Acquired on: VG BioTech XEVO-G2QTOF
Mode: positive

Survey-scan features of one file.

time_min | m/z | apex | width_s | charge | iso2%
11.23 | 845.474 | 4.0e2 | 7 | 1 | -
11.23 | 279.234 | 2.7e2 | 9 | - | -
11.23 | 659.219 | 2.5e2 | 6 | - | -
11.23 | 451.265 | 2.5e2 | 7 | - | -
11.23 | 452.397 | 2.4e2 | 6 | - | -
11.23 | 605.401 | 2.3e2 | 8 | - | -
11.23 | 662.421 | 2.3e2 | 9 | - | -
11.23 | 141.954 | 2.2e2 | 8 | - | -
11.23 | 649.436 | 1.8e2 | 12 | - | -
11.25 | 661.400 | 2.9e2 | 9 | - | -
11.25 | 184.984 | 2.8e2 | 11 | - | -
11.25 | 347.184 | 2.1e2 | 6 | - | -
11.25 | 317.210 | 1.7e2 | 8 | - | -
11.25 | 601.433 | 1.6e2 | 8 | - | -
11.25 | 145.985 | 1.5e2 | 12 | - | -
11.25 | 716.540 | 1.4e2 | 8 | - | -
11.25 | 587.326 | 1.3e2 | 8 | - | -
11.26 | 142.094 | 2.6e2 | 6 | - | -
11.26 | 236.965 | 2.3e2 | 13 | - | -
11.26 | 737.472 | 1.9e2 | 9 | - | -
11.26 | 189.962 | 1.8e2 | 31 | - | -
11.26 | 200.164 | 1.6e2 | 7 | - | -
11.26 | 611.475 | 1.4e2 | 14 | - | -
11.30 | 829.487 | 4.3e2 | 6 | - | -
11.30 | 235.178 | 2.5e2 | 16 | - | -
11.30 | 182.190 | 2.2e2 | 12 | - | -
11.30 | 507.220 | 2.0e2 | 5 | - | -
11.31 | 153.138 | 4.7e2 | 22 | - | -
11.31 | 601.417 | 2.2e2 | 5 | - | -
11.31 | 270.282 | 2.1e2 | 7 | - | -
11.31 | 112.017 | 1.8e2 | 40 | - | -
11.32 | 827.469 | 5.5e2 | 4 | - | -
11.32 | 289.145 | 4.9e2 | 4 | - | -
11.32 | 354.401 | 3.8e2 | 8 | - | -
11.32 | 170.095 | 2.9e2 | 10 | - | -
11.32 | 279.094 | 2.1e2 | 19 | - | -
11.32 | 189.958 | 1.6e2 | 10 | - | -
11.32 | 154.992 | 1.4e2 | 9 | - | -
11.34 | 354.408 | 5.5e2 | 19 | - | -
11.34 | 158.117 | 3.8e2 | 8 | - | -
11.34 | 615.394 | 3.4e2 | 11 | - | -
11.34 | 532.331 | 3.2e2 | 12 | - | -
11.34 | 124.088 | 2.9e2 | 16 | - | -
11.34 | 112.090 | 2.3e2 | 13 | - | -
11.34 | 184.131 | 2.1e2 | 8 | - | -
11.34 | 363.156 | 1.7e2 | 12 | - | -
11.34 | 102.091 | 1.5e2 | 12 | - | -
11.34 | 341.216 | 1.4e2 | 4 | - | -
11.34 | 170.987 | 1.4e2 | 11 | - | -
11.34 | 781.499 | 1.3e2 | 8 | - | -
11.34 | 379.154 | 1.3e2 | 11 | - | -
11.36 | 349.177 | 4.2e2 | 12 | - | -
11.36 | 124.085 | 3.9e2 | 18 | - | -
11.36 | 236.142 | 3.8e2 | 10 | - | -
11.36 | 89.506 | 3.6e2 | 17 | - | -
11.36 | 335.195 | 2.9e2 | 6 | - | -
11.36 | 112.085 | 2.5e2 | 17 | - | -
11.36 | 367.197 | 2.4e2 | 8 | - | -
11.36 | 142.098 | 2.2e2 | 25 | - | -
11.36 | 509.230 | 2.2e2 | 17 | - | -
11.36 | 241.163 | 2.0e2 | 8 | - | -
11.36 | 507.213 | 2.0e2 | 10 | - | -
11.36 | 347.180 | 1.6e2 | 21 | - | -
11.36 | 283.258 | 1.5e2 | 6 | - | -
11.36 | 504.289 | 1.4e2 | 11 | - | -
11.36 | 138.992 | 1.3e2 | 13 | - | -
11.37 | 242.286 | 3.3e2 | 26 | - | -
11.37 | 381.233 | 2.8e2 | 13 | - | -
11.37 | 526.246 | 1.4e2 | 6 | - | -
11.37 | 659.233 | 1.3e2 | 12 | - | -
11.37 | 677.470 | 1.3e2 | 13 | - | -
11.39 | 622.297 | 3.0e2 | 9 | - | -
11.39 | 637.261 | 1.7e2 | 9 | - | -
11.39 | 129.064 | 1.4e2 | 17 | - | -
11.43 | 1253.517 | 4.9e2 | 6 | - | -
11.43 | 693.228 | 3.6e2 | 5 | - | -
11.43 | 184.987 | 2.8e2 | 10 | - | -
11.45 | 254.150 | 2.7e2 | 15 | - | -
11.45 | 631.114 | 1.4e2 | 8 | - | -
11.47 | 219.972 | 1.6e2 | 10 | - | -
11.47 | 375.218 | 1.6e2 | 11 | - | -
11.47 | 275.125 | 1.5e2 | 9 | - | -
11.47 | 277.101 | 1.4e2 | 12 | - | -
11.49 | 284.296 | 5.7e2 | 5 | - | -
11.49 | 365.172 | 3.2e2 | 10 | - | -
11.50 | 279.162 | 4.7e2 | 6 | - | -
11.50 | 167.035 | 4.5e2 | 5 | - | -
11.50 | 534.322 | 2.2e2 | 5 | - | -
11.50 | 311.310 | 1.6e2 | 8 | - | -
11.50 | 349.187 | 1.4e2 | 13 | - | -
11.50 | 181.992 | 1.4e2 | 17 | - | -
11.52 | 942.623 | 5.0e2 | 8 | 1 | -
11.52 | 130.158 | 4.1e2 | 22 | - | -
11.52 | 138.997 | 1.8e2 | 9 | - | -
11.52 | 512.813 | 1.6e2 | 9 | - | -
11.52 | 480.326 | 1.5e2 | 7 | - | -
11.52 | 527.242 | 1.3e2 | 17 | - | -
11.56 | 512.302 | 4.9e2 | 10 | 1 | -
11.56 | 490.792 | 4.0e2 | 7 | - | -
11.56 | 225.166 | 3.6e2 | 13 | - | -
11.56 | 723.493 | 2.8e2 | 11 | - | -
11.56 | 855.549 | 2.0e2 | 13 | - | -
11.56 | 231.097 | 1.4e2 | 11 | - | -
11.58 | 490.300 | 3.2e2 | 13 | - | -
11.58 | 635.423 | 2.7e2 | 8 | - | -
11.58 | 877.673 | 2.4e2 | 8 | - | -
11.58 | 251.180 | 1.8e2 | 8 | - | -
11.58 | 143.127 | 1.7e2 | 27 | - | -
11.58 | 769.494 | 1.4e2 | 13 | - | -
11.58 | 109.022 | 1.3e2 | 9 | - | -
11.60 | 831.573 | 5.8e2 | 5 | - | -
11.60 | 741.351 | 5.3e2 | 7 | 1 | -
11.60 | 817.557 | 5.0e2 | 5 | - | -
11.60 | 700.569 | 5.0e2 | 12 | - | -
11.60 | 788.608 | 4.3e2 | 11 | - | -
11.60 | 738.475 | 3.1e2 | 4 | 1 | -
11.60 | 808.539 | 2.5e2 | 5 | - | -
11.60 | 985.630 | 1.9e2 | 12 | - | -
11.60 | 789.449 | 1.9e2 | 8 | - | -
11.60 | 778.549 | 1.7e2 | 8 | - | -
11.60 | 920.692 | 1.6e2 | 12 | - | -
11.63 | 793.565 | 6.1e2 | 8 | - | -
11.63 | 744.581 | 5.7e2 | 9 | - | -
11.63 | 781.382 | 5.7e2 | 8 | 1 | -
11.63 | 524.455 | 5.1e2 | 8 | - | -
11.63 | 767.522 | 4.4e2 | 13 | - | -
11.63 | 307.226 | 3.7e2 | 7 | - | -
11.63 | 401.207 | 3.7e2 | 10 | - | -
11.63 | 657.542 | 2.4e2 | 5 | - | -
11.63 | 153.133 | 2.1e2 | 14 | - | -
11.63 | 821.417 | 1.4e2 | 10 | - | -
11.65 | 590.411 | 3.5e2 | 5 | - | -
11.65 | 469.282 | 2.3e2 | 13 | - | -
11.65 | 170.096 | 2.2e2 | 12 | - | -
11.65 | 333.155 | 1.4e2 | 8 | - | -
11.69 | 89.505 | 3.7e2 | 8 | - | -
11.70 | 242.288 | 2.8e2 | 11 | - | -
11.71 | 419.308 | 4.1e2 | 5 | - | -
11.71 | 501.323 | 2.9e2 | 4 | - | -
11.71 | 225.170 | 2.3e2 | 12 | - | -
11.71 | 251.187 | 1.9e2 | 25 | - | -
11.71 | 381.160 | 1.8e2 | 9 | - | -
11.71 | 182.193 | 1.5e2 | 16 | - | -
11.71 | 138.992 | 1.3e2 | 6 | - | -
11.73 | 419.322 | 3.7e2 | 7 | - | -
11.73 | 457.284 | 2.6e2 | 7 | - | -
11.73 | 171.145 | 1.8e2 | 14 | - | -
11.73 | 646.243 | 1.7e2 | 7 | - | -
11.74 | 457.270 | 5.1e2 | 7 | 1 | 19
11.74 | 941.605 | 2.7e2 | 8 | - | -
11.74 | 383.176 | 2.1e2 | 7 | - | -
11.74 | 509.227 | 1.9e2 | 4 | - | -
11.74 | 191.957 | 1.8e2 | 13 | - | -
11.74 | 122.925 | 1.5e2 | 5 | - | -
11.74 | 109.022 | 1.4e2 | 8 | - | -
11.76 | 367.186 | 4.3e2 | 9 | - | -
11.76 | 353.216 | 2.9e2 | 2 | - | -
11.76 | 233.076 | 2.0e2 | 21 | - | -
11.76 | 98.512 | 1.7e2 | 8 | - | -
11.77 | 365.160 | 2.3e2 | 9 | - | -
11.77 | 347.186 | 1.9e2 | 19 | - | -
11.77 | 102.091 | 1.3e2 | 14 | - | -
11.81 | 637.407 | 4.3e2 | 10 | 1 | -
11.81 | 289.135 | 3.6e2 | 13 | - | -
11.81 | 242.280 | 2.6e2 | 7 | - | -
11.81 | 235.183 | 2.1e2 | 18 | - | -
11.81 | 246.115 | 1.8e2 | 16 | - | -
11.81 | 186.979 | 1.4e2 | 9 | - | -
11.82 | 351.191 | 3.0e2 | 14 | - | -
11.82 | 226.178 | 1.7e2 | 9 | - | -
11.82 | 767.536 | 1.5e2 | 5 | - | -
11.82 | 267.271 | 1.3e2 | 8 | - | -
11.84 | 766.552 | 2.4e2 | 8 | - | -
11.84 | 881.440 | 2.4e2 | 7 | - | -
11.84 | 615.498 | 2.0e2 | 7 | - | -
11.86 | 769.369 | 5.6e2 | 13 | - | -
11.86 | 789.472 | 4.8e2 | 7 | - | -
11.86 | 415.230 | 4.5e2 | 10 | 2 | -
11.86 | 335.255 | 4.3e2 | 5 | - | -
11.86 | 607.309 | 3.2e2 | 9 | - | -
11.86 | 875.455 | 2.7e2 | 8 | - | -
11.86 | 850.440 | 2.6e2 | 8 | - | -
11.86 | 187.126 | 2.1e2 | 15 | - | -
11.86 | 277.107 | 1.6e2 | 11 | - | -
11.88 | 809.411 | 5.7e2 | 9 | 1 | -
11.88 | 802.996 | 3.0e2 | 7 | - | -
11.88 | 849.438 | 2.7e2 | 9 | - | -
11.88 | 845.591 | 2.6e2 | 8 | - | -
11.88 | 279.095 | 2.1e2 | 11 | - | -
11.88 | 897.443 | 1.9e2 | 10 | - | -
11.90 | 349.190 | 2.2e2 | 12 | - | -
11.90 | 207.162 | 2.0e2 | 10 | - | -
11.90 | 741.385 | 1.9e2 | 8 | - | -
11.90 | 726.474 | 1.3e2 | 9 | - | -
11.94 | 708.370 | 3.1e2 | 8 | - | -
11.94 | 526.221 | 1.7e2 | 9 | - | -
11.96 | 184.983 | 3.3e2 | 29 | - | -
11.96 | 904.685 | 2.0e2 | 5 | - | -
11.96 | 548.347 | 1.6e2 | 11 | - | -
11.96 | 970.627 | 1.5e2 | 7 | - | -
